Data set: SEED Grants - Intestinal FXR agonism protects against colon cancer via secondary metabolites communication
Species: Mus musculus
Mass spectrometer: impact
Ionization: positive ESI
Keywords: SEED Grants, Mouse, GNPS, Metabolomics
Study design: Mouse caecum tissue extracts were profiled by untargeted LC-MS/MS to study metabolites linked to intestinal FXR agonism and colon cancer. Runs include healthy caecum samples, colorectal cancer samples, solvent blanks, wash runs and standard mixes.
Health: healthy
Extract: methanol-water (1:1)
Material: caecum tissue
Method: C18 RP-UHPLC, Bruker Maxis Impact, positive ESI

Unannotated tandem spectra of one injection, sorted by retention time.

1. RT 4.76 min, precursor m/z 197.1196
{"moz": [153.068, 154.078, 155.084, 156.087, 166.077, 167.083, 168.094, 180.082, 181.089, 182.095, 183.100, 194.098, 195.104, 197.119],
 "rel_int": [6, 20, 60, 4, 14, 7, 4, 5, 27, 64, 8, 4, 9, 100]}

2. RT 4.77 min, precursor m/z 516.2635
{"moz": [182.098, 183.104, 184.089, 184.106, 197.120, 211.097, 224.109, 225.115, 226.118],
 "rel_int": [5, 33, 11, 10, 6, 6, 12, 100, 24]}

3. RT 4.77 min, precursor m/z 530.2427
{"moz": [182.101, 183.104, 184.086, 196.111, 197.121, 199.098, 211.099, 224.107, 225.114, 226.118, 241.109, 242.113, 272.128, 273.132],
 "rel_int": [3, 31, 5, 3, 9, 3, 5, 10, 100, 17, 39, 8, 4, 3]}

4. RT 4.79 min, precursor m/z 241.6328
{"moz": [98.060, 116.050, 144.047, 155.088, 172.042, 182.099, 183.104, 184.110, 196.115, 197.119, 198.100, 198.124, 200.110, 211.132],
 "rel_int": [8, 9, 16, 7, 8, 21, 72, 8, 8, 100, 7, 10, 11, 9]}

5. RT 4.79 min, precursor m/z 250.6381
{"moz": [98.056, 99.062, 106.072, 163.064, 166.077, 172.041, 182.097, 196.113, 197.120, 198.123, 210.129, 211.135, 212.141, 214.123],
 "rel_int": [26, 4, 11, 3, 5, 6, 3, 12, 100, 18, 5, 24, 5, 4]}

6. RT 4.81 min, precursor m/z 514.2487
{"moz": [183.104, 184.089, 224.108, 225.115, 226.118],
 "rel_int": [21, 6, 8, 100, 14]}

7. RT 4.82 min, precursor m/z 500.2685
{"moz": [196.113, 197.120, 210.129, 211.135, 212.139, 500.268],
 "rel_int": [6, 17, 12, 100, 16, 7]}

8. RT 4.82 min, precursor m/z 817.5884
{"moz": [159.118, 161.133, 337.254, 338.258, 343.266, 355.266, 356.269, 373.276, 374.279],
 "rel_int": [4, 3, 12, 4, 3, 100, 25, 52, 14]}

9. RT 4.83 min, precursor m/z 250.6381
{"moz": [98.056, 99.063, 106.071, 144.045, 165.073, 166.077, 172.041, 183.105, 196.114, 197.119, 198.124, 211.135, 212.139, 214.125],
 "rel_int": [23, 4, 11, 4, 3, 5, 6, 7, 13, 100, 20, 22, 5, 5]}

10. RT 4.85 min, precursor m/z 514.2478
{"moz": [182.097, 183.104, 184.089, 224.109, 225.114, 226.118],
 "rel_int": [4, 26, 7, 10, 100, 13]}

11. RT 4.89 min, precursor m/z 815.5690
{"moz": [245.158, 271.175, 335.238, 337.254, 353.250, 354.250, 355.264, 356.269, 371.260, 372.265, 373.275, 374.277, 389.269, 391.281],
 "rel_int": [15, 12, 19, 18, 97, 31, 100, 25, 45, 11, 70, 11, 35, 11]}

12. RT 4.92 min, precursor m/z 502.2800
{"moz": [183.103, 184.088, 196.113, 197.119, 198.123, 210.092, 210.127, 211.098, 211.134, 212.102, 212.138, 502.282],
 "rel_int": [9, 5, 10, 57, 9, 8, 4, 100, 42, 15, 8, 29]}

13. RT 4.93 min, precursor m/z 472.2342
{"moz": [183.104, 184.104, 198.091, 199.098, 200.102],
 "rel_int": [46, 6, 9, 100, 10]}

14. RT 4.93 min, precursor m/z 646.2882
{"moz": [157.134, 169.097, 177.055, 183.099, 185.127, 196.113, 197.119, 198.121, 211.133, 225.112, 244.166, 470.257, 471.268],
 "rel_int": [4, 3, 3, 3, 4, 16, 100, 13, 4, 6, 4, 19, 3]}

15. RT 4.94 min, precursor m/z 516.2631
{"moz": [183.104, 184.087, 185.093, 211.098, 211.136, 224.109, 225.113, 226.117],
 "rel_int": [8, 23, 5, 9, 5, 7, 100, 19]}

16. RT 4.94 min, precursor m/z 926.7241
{"moz": [120.083, 129.102, 136.078, 138.054, 198.130, 211.096, 212.102, 217.084, 520.192, 521.202, 522.214, 523.216, 877.432, 926.725],
 "rel_int": [5, 4, 3, 3, 4, 27, 7, 4, 4, 4, 29, 10, 4, 100]}

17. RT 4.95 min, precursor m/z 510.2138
{"moz": [183.103, 184.088, 224.107, 225.114, 226.115, 429.228, 447.244, 465.251, 483.260],
 "rel_int": [20, 12, 14, 100, 10, 4, 9, 14, 6]}

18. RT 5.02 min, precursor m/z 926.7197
{"moz": [84.045, 129.103, 136.075, 183.102, 185.133, 225.112, 226.116, 244.095, 522.240, 536.224, 702.359, 886.386, 924.695, 926.717],
 "rel_int": [2, 3, 2, 4, 2, 22, 6, 1, 1, 5, 1, 2, 4, 100]}

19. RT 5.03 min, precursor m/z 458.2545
{"moz": [182.096, 183.103, 184.105],
 "rel_int": [10, 100, 13]}

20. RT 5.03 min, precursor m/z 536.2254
{"moz": [182.096, 183.102, 184.106, 225.113, 226.113, 262.052, 263.060, 264.063, 536.224],
 "rel_int": [11, 79, 7, 6, 4, 12, 100, 14, 43]}

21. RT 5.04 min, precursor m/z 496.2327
{"moz": [196.112, 197.118, 210.127, 211.134, 212.137],
 "rel_int": [9, 25, 33, 100, 4]}

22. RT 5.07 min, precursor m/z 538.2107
{"moz": [182.095, 183.102, 184.106, 262.053, 263.059, 264.062],
 "rel_int": [7, 100, 17, 5, 54, 8]}

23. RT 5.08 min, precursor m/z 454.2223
{"moz": [182.096, 183.103, 184.106],
 "rel_int": [11, 100, 13]}

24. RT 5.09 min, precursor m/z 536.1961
{"moz": [182.097, 183.102, 184.106, 263.059, 264.061],
 "rel_int": [9, 100, 11, 51, 7]}

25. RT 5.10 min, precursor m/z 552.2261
{"moz": [179.094, 183.100, 194.097, 195.102, 196.109, 197.113, 276.068, 277.074, 278.078, 279.076, 497.335],
 "rel_int": [4, 5, 4, 44, 44, 9, 8, 100, 18, 7, 5]}

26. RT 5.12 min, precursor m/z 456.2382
{"moz": [182.097, 183.102, 184.106, 335.185],
 "rel_int": [11, 100, 15, 3]}

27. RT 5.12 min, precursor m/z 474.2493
{"moz": [146.059, 148.075, 164.070, 170.097, 171.102, 183.103, 184.106, 198.090, 199.097, 200.100, 274.142, 275.147],
 "rel_int": [7, 8, 8, 3, 8, 15, 3, 8, 100, 19, 31, 7]}

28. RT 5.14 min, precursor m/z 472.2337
{"moz": [83.087, 146.060, 164.070, 171.103, 183.103, 195.103, 197.118, 198.091, 199.098, 200.100, 274.144, 275.146],
 "rel_int": [3, 9, 9, 5, 10, 3, 7, 10, 100, 15, 31, 6]}

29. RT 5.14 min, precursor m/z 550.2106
{"moz": [179.093, 183.102, 194.098, 195.103, 196.110, 197.117, 276.066, 277.074, 278.080, 335.196],
 "rel_int": [3, 4, 5, 32, 43, 11, 9, 100, 11, 3]}

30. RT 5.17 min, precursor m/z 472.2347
{"moz": [146.061, 147.115, 164.071, 171.105, 182.094, 183.102, 184.104, 197.118, 198.091, 198.123, 199.097, 200.100, 274.143, 275.148],
 "rel_int": [6, 5, 13, 4, 8, 46, 9, 46, 5, 6, 100, 16, 29, 5]}

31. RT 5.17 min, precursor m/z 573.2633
{"moz": [196.111, 197.118, 198.121, 211.133],
 "rel_int": [18, 100, 15, 8]}

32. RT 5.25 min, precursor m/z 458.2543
{"moz": [182.096, 183.102, 184.106],
 "rel_int": [11, 100, 14]}

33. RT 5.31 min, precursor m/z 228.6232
{"moz": [146.059, 147.044, 165.069, 166.076, 167.079, 168.079, 174.056, 180.082, 181.087, 182.095, 183.102, 184.106, 199.074, 200.078],
 "rel_int": [4, 4, 8, 37, 10, 4, 10, 5, 11, 20, 100, 29, 20, 4]}

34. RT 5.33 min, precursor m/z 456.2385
{"moz": [182.096, 183.102, 184.106],
 "rel_int": [12, 100, 13]}

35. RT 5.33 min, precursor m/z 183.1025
{"moz": [115.057, 130.075, 140.066, 141.068, 142.075, 144.078, 153.069, 165.068, 166.075, 167.077, 168.078, 180.082, 181.087, 183.103],
 "rel_int": [5, 9, 11, 6, 6, 7, 6, 8, 73, 27, 16, 16, 47, 100]}

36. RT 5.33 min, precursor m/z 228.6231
{"moz": [129.033, 147.048, 159.067, 165.070, 166.076, 167.081, 168.088, 175.059, 181.090, 182.096, 183.103, 184.106, 199.074, 200.074],
 "rel_int": [5, 5, 4, 6, 31, 9, 5, 4, 12, 15, 100, 19, 18, 4]}

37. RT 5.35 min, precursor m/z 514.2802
{"moz": [183.102, 184.088, 184.101, 211.132, 212.106, 213.113, 214.118, 225.114, 226.119, 227.129, 228.132, 241.145, 499.255, 514.279],
 "rel_int": [17, 4, 5, 6, 18, 78, 7, 54, 22, 100, 11, 9, 6, 80]}

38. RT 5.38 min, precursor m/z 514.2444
{"moz": [182.095, 183.102, 184.087, 224.106, 225.113, 226.116, 257.140],
 "rel_int": [3, 29, 7, 8, 100, 14, 4]}

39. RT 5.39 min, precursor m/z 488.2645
{"moz": [83.087, 146.060, 148.075, 185.118, 197.119, 198.090, 212.107, 213.113, 214.116, 274.142, 276.160],
 "rel_int": [3, 3, 28, 3, 4, 4, 5, 100, 14, 4, 11]}

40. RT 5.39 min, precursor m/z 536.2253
{"moz": [183.103, 184.102, 209.081, 211.129, 225.111, 243.106, 244.111, 409.152, 410.156, 411.157, 412.166, 434.253, 438.157, 536.224],
 "rel_int": [8, 3, 2, 3, 9, 4, 3, 2, 22, 4, 5, 2, 4, 100]}

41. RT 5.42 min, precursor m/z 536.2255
{"moz": [135.080, 183.102, 197.119, 211.140, 225.113, 243.103, 253.139, 263.057, 279.230, 341.210, 374.195, 409.154, 410.159, 536.223],
 "rel_int": [6, 27, 18, 6, 14, 9, 6, 5, 5, 6, 8, 7, 30, 100]}

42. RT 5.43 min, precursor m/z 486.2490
{"moz": [146.060, 185.119, 198.090, 212.107, 213.113, 214.116, 274.143],
 "rel_int": [8, 3, 10, 9, 100, 13, 10]}

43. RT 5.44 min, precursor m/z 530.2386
{"moz": [146.058, 148.075, 164.069, 180.102, 187.097, 197.121, 215.093, 224.106, 256.092, 256.131, 257.102, 274.144, 275.146, 513.354],
 "rel_int": [31, 15, 18, 9, 12, 12, 37, 10, 9, 11, 88, 100, 29, 12]}

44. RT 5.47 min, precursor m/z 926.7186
{"moz": [104.053, 110.071, 120.080, 129.103, 136.073, 159.093, 183.111, 227.100, 319.180, 427.269, 442.270, 752.792, 908.703, 926.719],
 "rel_int": [2, 3, 4, 3, 4, 2, 2, 2, 2, 2, 2, 2, 3, 100]}

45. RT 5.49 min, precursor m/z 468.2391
{"moz": [183.102, 196.112, 197.118, 198.122],
 "rel_int": [6, 12, 100, 15]}

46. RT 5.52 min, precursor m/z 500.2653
{"moz": [187.146, 196.113, 197.118, 198.122, 210.128, 211.134, 212.140, 213.146, 227.092, 374.197, 387.168, 500.266],
 "rel_int": [3, 11, 100, 17, 4, 77, 16, 4, 3, 14, 5, 33]}

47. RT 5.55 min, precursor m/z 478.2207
{"moz": [149.129, 182.097, 183.104, 184.086, 185.129, 196.112, 197.118, 198.121, 210.090, 210.129, 211.097, 211.133, 212.136, 478.224],
 "rel_int": [3, 4, 7, 4, 4, 8, 100, 23, 15, 12, 19, 86, 10, 36]}

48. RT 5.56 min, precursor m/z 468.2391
{"moz": [109.102, 136.074, 182.096, 183.102, 187.150, 196.111, 197.119, 198.121, 225.169, 285.180, 423.288, 429.314, 431.247, 432.247],
 "rel_int": [7, 6, 20, 25, 8, 19, 100, 11, 8, 6, 8, 7, 12, 9]}

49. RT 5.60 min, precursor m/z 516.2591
{"moz": [179.092, 198.093, 199.098, 200.102, 211.133, 240.101, 241.108, 242.111],
 "rel_int": [4, 5, 54, 6, 4, 10, 100, 15]}

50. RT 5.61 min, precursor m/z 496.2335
{"moz": [182.093, 183.103, 184.087, 184.105, 197.118, 224.106, 225.113, 226.115, 449.260],
 "rel_int": [7, 44, 10, 7, 3, 10, 100, 17, 3]}

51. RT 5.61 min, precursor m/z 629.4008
{"moz": [168.096, 184.107, 192.086, 195.102, 197.113, 199.096, 211.130, 255.119, 327.144, 340.154, 341.174, 511.222, 627.398, 629.399],
 "rel_int": [13, 9, 12, 27, 10, 16, 11, 14, 10, 100, 11, 10, 16, 60]}

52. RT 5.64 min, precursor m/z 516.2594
{"moz": [197.118, 198.093, 199.097, 200.101, 211.134, 225.118, 240.100, 241.108, 242.111, 455.313, 483.312],
 "rel_int": [10, 6, 83, 11, 21, 3, 6, 100, 20, 4, 4]}

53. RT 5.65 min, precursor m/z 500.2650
{"moz": [175.146, 212.105, 213.108, 226.122, 227.129, 228.132, 274.145, 500.263],
 "rel_int": [4, 31, 5, 9, 100, 16, 8, 19]}

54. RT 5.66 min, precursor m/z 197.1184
{"moz": [121.027, 122.042, 129.069, 136.046, 154.078, 155.084, 156.088, 166.074, 180.079, 181.085, 182.094, 183.099, 195.103, 197.119],
 "rel_int": [10, 5, 9, 4, 8, 60, 8, 16, 9, 17, 47, 6, 13, 100]}

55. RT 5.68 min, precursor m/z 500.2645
{"moz": [159.119, 173.134, 175.148, 197.119, 211.099, 212.105, 213.110, 226.121, 227.128, 228.132, 245.159, 274.144, 500.266],
 "rel_int": [4, 3, 5, 4, 4, 29, 5, 10, 100, 15, 3, 9, 17]}

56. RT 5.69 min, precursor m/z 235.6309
{"moz": [146.063, 147.044, 163.063, 166.075, 181.086, 182.095, 183.102, 184.107, 196.111, 197.118, 198.123],
 "rel_int": [3, 3, 6, 4, 6, 17, 100, 17, 4, 32, 8]}

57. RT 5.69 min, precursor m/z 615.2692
{"moz": [168.090, 197.118, 211.098, 325.132, 326.139, 327.142, 615.271],
 "rel_int": [16, 8, 6, 11, 100, 16, 6]}

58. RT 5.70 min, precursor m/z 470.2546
{"moz": [182.095, 183.102, 196.112, 197.119, 198.122, 470.253],
 "rel_int": [4, 18, 23, 100, 31, 5]}

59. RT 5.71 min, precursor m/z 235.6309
{"moz": [163.062, 166.076, 169.086, 181.087, 182.096, 183.103, 184.105, 196.110, 197.118, 198.123],
 "rel_int": [4, 4, 3, 6, 19, 100, 15, 5, 33, 7]}

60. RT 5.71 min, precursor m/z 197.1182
{"moz": [129.071, 152.061, 153.068, 154.077, 155.084, 156.087, 166.076, 167.083, 180.083, 181.086, 182.094, 183.099, 195.102, 197.118],
 "rel_int": [3, 3, 9, 17, 53, 8, 10, 6, 5, 19, 54, 8, 12, 100]}

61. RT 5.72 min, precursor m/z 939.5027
{"moz": [129.102, 196.110, 197.118, 198.122, 211.096, 437.192, 470.256, 506.212],
 "rel_int": [3, 12, 100, 14, 13, 9, 12, 6]}

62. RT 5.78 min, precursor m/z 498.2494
{"moz": [182.096, 183.102, 184.086, 224.107, 225.113, 226.116],
 "rel_int": [4, 34, 8, 8, 100, 13]}

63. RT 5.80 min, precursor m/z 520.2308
{"moz": [148.075, 149.080, 161.133, 182.104, 183.105, 184.106, 197.117, 211.092, 225.112, 226.115, 227.114, 231.080, 233.077, 520.231],
 "rel_int": [3, 2, 2, 2, 3, 3, 5, 3, 13, 5, 3, 6, 2, 100]}

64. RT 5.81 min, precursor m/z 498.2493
{"moz": [182.096, 183.102, 184.087, 224.107, 225.113, 226.116],
 "rel_int": [4, 38, 9, 9, 100, 15]}

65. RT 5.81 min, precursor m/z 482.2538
{"moz": [196.112, 197.118, 198.121, 210.128, 211.098, 211.134, 212.137, 276.173, 467.231, 482.255],
 "rel_int": [18, 92, 12, 11, 5, 100, 17, 4, 4, 54]}

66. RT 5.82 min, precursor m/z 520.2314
{"moz": [183.100, 196.112, 197.118, 198.120, 203.177, 225.115, 226.115, 520.230],
 "rel_int": [4, 4, 100, 14, 3, 5, 4, 44]}

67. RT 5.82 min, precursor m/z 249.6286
{"moz": [116.063, 146.059, 156.044, 159.069, 163.062, 166.077, 179.114, 182.094, 183.102, 184.105, 185.117, 224.107, 225.112, 226.116],
 "rel_int": [4, 4, 8, 4, 7, 8, 4, 19, 100, 16, 8, 7, 38, 8]}

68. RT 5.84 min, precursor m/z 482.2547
{"moz": [196.113, 197.118, 198.121, 210.128, 211.096, 211.134, 212.137, 276.172, 277.181, 467.233, 482.255],
 "rel_int": [15, 100, 14, 11, 6, 96, 13, 3, 4, 6, 43]}

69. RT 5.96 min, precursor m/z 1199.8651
{"moz": [413.266, 415.281, 416.285, 417.287, 433.292, 434.295, 807.573, 808.577],
 "rel_int": [7, 100, 25, 3, 26, 6, 19, 9]}

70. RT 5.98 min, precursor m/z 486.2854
{"moz": [196.112, 197.118, 198.122, 210.127, 211.134, 212.138, 471.264, 486.285],
 "rel_int": [13, 100, 14, 6, 61, 10, 3, 49]}

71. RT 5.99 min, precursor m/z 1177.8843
{"moz": [339.268, 357.278, 358.282, 359.285, 375.288, 376.291, 785.592, 786.595],
 "rel_int": [7, 100, 23, 3, 17, 4, 10, 5]}

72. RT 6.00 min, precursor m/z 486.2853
{"moz": [196.112, 197.118, 198.122, 210.127, 211.134, 212.138, 469.247, 484.269, 486.281],
 "rel_int": [8, 100, 18, 5, 84, 19, 4, 47, 14]}

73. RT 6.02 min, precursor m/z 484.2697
{"moz": [196.112, 197.118, 198.121, 210.127, 211.134, 212.138, 469.247, 484.270],
 "rel_int": [13, 86, 18, 9, 100, 21, 7, 67]}

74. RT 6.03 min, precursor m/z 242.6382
{"moz": [163.062, 182.095, 183.103, 196.111, 197.118, 198.122, 211.135],
 "rel_int": [7, 6, 3, 13, 100, 13, 6]}

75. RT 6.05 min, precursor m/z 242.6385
{"moz": [182.094, 196.112, 197.118, 198.122, 211.133],
 "rel_int": [5, 12, 100, 16, 8]}

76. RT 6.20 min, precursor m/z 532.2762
{"moz": [183.104, 196.110, 197.119, 198.121, 210.128, 211.134, 212.138, 213.143, 440.275, 484.270, 532.271],
 "rel_int": [4, 9, 35, 9, 10, 100, 19, 4, 11, 4, 4]}

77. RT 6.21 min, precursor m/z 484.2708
{"moz": [147.116, 184.073, 184.097, 187.153, 197.119, 198.121, 210.102, 211.134, 212.137, 213.161, 221.078, 299.260, 451.318, 484.271],
 "rel_int": [15, 28, 7, 8, 100, 11, 9, 71, 9, 9, 8, 10, 11, 22]}

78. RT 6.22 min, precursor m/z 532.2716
{"moz": [127.873, 159.962, 189.011, 191.147, 196.116, 197.120, 211.134, 212.139, 215.183, 241.102, 244.130, 289.164, 300.145, 464.051],
 "rel_int": [16, 5, 6, 8, 10, 38, 100, 8, 6, 6, 6, 7, 6, 5]}

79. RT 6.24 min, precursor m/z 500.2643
{"moz": [146.060, 178.084, 185.119, 198.090, 212.105, 213.113, 214.117, 288.159],
 "rel_int": [10, 3, 4, 5, 10, 100, 17, 16]}

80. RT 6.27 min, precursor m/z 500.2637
{"moz": [146.060, 178.086, 198.087, 212.106, 213.113, 214.116, 256.134, 288.159, 500.264],
 "rel_int": [10, 4, 5, 12, 100, 12, 4, 14, 4]}

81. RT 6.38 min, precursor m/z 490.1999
{"moz": [216.058, 217.063, 218.066, 219.060],
 "rel_int": [13, 100, 14, 28]}

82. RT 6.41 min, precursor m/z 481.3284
{"moz": [97.104, 130.090, 183.100, 196.113, 197.118, 198.999, 211.135, 212.143, 301.104, 366.022, 425.338, 465.276, 479.306, 481.328],
 "rel_int": [2, 2, 5, 8, 19, 2, 6, 2, 2, 2, 2, 2, 12, 100]}

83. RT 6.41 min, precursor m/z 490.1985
{"moz": [183.101, 197.119, 211.132, 216.058, 217.063, 218.066, 219.059, 220.061, 488.370],
 "rel_int": [3, 3, 5, 12, 100, 13, 22, 5, 4]}

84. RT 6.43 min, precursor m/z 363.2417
{"moz": [100.109, 119.081, 182.093, 196.097, 196.120, 197.118, 198.120, 210.129, 211.134, 212.140, 263.156, 305.299],
 "rel_int": [4, 4, 3, 4, 5, 71, 10, 12, 100, 14, 5, 6]}

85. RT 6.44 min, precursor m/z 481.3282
{"moz": [101.071, 109.104, 119.086, 149.096, 157.107, 173.133, 183.102, 197.118, 211.131, 277.114, 311.259, 322.149, 479.334, 481.327],
 "rel_int": [5, 4, 6, 5, 5, 5, 6, 9, 7, 4, 5, 5, 4, 100]}

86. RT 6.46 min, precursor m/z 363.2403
{"moz": [100.114, 101.123, 145.103, 152.070, 163.989, 196.112, 197.119, 198.124, 211.132, 212.137, 218.854, 226.157, 253.133, 256.069],
 "rel_int": [31, 9, 8, 8, 8, 29, 100, 17, 91, 10, 8, 7, 7, 8]}

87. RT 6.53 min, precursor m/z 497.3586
{"moz": [104.107, 124.999, 184.073, 185.074, 258.113, 313.275, 497.358],
 "rel_int": [17, 4, 100, 6, 3, 6, 36]}

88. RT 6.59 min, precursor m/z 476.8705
{"moz": [135.118, 149.098, 173.133, 183.103, 196.091, 197.123, 199.148, 229.156, 231.137, 233.150, 254.201, 394.311, 431.840, 439.319],
 "rel_int": [74, 54, 59, 60, 67, 76, 100, 79, 93, 61, 61, 67, 63, 63]}

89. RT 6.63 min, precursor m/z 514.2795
{"moz": [146.061, 212.104, 213.108, 226.121, 227.129, 228.131, 239.076, 288.157, 512.213, 514.281],
 "rel_int": [4, 26, 6, 9, 100, 12, 3, 8, 4, 17]}

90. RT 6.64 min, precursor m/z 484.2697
{"moz": [183.102, 196.112, 197.118, 198.121],
 "rel_int": [3, 10, 100, 14]}

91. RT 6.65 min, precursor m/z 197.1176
{"moz": [77.049, 96.901, 108.050, 109.056, 154.078, 155.082, 158.972, 166.074, 171.058, 180.078, 181.086, 182.095, 195.101, 197.118],
 "rel_int": [8, 6, 9, 8, 23, 68, 7, 14, 7, 7, 25, 32, 9, 100]}
